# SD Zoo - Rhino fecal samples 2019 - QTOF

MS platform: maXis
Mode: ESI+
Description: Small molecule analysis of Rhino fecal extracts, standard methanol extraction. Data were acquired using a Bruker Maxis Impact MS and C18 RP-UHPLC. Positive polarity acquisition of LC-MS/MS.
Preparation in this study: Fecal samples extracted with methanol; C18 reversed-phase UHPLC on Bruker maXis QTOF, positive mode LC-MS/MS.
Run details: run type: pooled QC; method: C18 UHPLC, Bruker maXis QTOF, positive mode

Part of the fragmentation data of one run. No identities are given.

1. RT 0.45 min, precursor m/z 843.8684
223.0973|129 225.1105|63 449.0185|55 543.9069|56 602.9093|425 603.9182|107 843.8645|1000

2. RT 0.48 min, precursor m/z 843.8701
223.0961|78 414.9798|59 528.8786|141 542.8840|50 602.9090|332 603.9147|62 643.9977|50 693.9733|77
804.1797|44 843.8708|1000

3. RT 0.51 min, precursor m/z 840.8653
439.4234|94 449.0203|237 528.8815|204 542.8823|231 560.9035|106 602.9150|1000 603.9187|103 622.0283|138
730.8235|100 803.8755|496 804.8958|120 840.8657|162

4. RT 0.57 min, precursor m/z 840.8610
321.1048|122 528.8879|156 542.8914|226 602.9124|1000 644.0080|197 652.9638|125 693.9943|124 803.8790|384
840.8680|266

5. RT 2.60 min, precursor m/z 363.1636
243.1209|29 261.1317|214 347.1723|26 363.1624|1000

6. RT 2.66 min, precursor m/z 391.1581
217.1063|102 219.0711|28 243.0820|31 257.0974|26 287.1107|74 301.1228|25 347.1435|35 391.1570|1000

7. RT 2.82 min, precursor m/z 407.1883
243.0538|18 287.1455|27 288.1471|23 305.1563|170 306.1623|54 391.1947|24 405.1732|31 407.1896|1000

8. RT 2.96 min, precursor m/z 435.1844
229.0553|22 287.1441|22 305.1551|245 306.1610|57 373.1818|68 375.1608|189 376.1634|22 377.1686|23
389.1785|172 390.1821|41 405.1743|22 435.1836|1000

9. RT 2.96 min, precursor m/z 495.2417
261.1263|31 273.1356|55 317.1560|70 446.2816|30 477.2277|24 493.1885|34 495.2425|1000

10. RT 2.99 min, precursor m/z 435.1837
287.1480|60 305.1577|456 306.1598|61 373.1826|46 375.1632|216 389.1760|158 435.1833|1000

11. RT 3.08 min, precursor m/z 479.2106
139.0081|53 301.1266|101 331.1345|86 476.1719|54 477.2019|49 479.2126|1000

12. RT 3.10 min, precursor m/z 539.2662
249.0754|40 261.1285|47 273.1302|38 295.1130|34 317.1567|85 338.0503|30 361.1867|30 537.2255|86
539.2706|1000
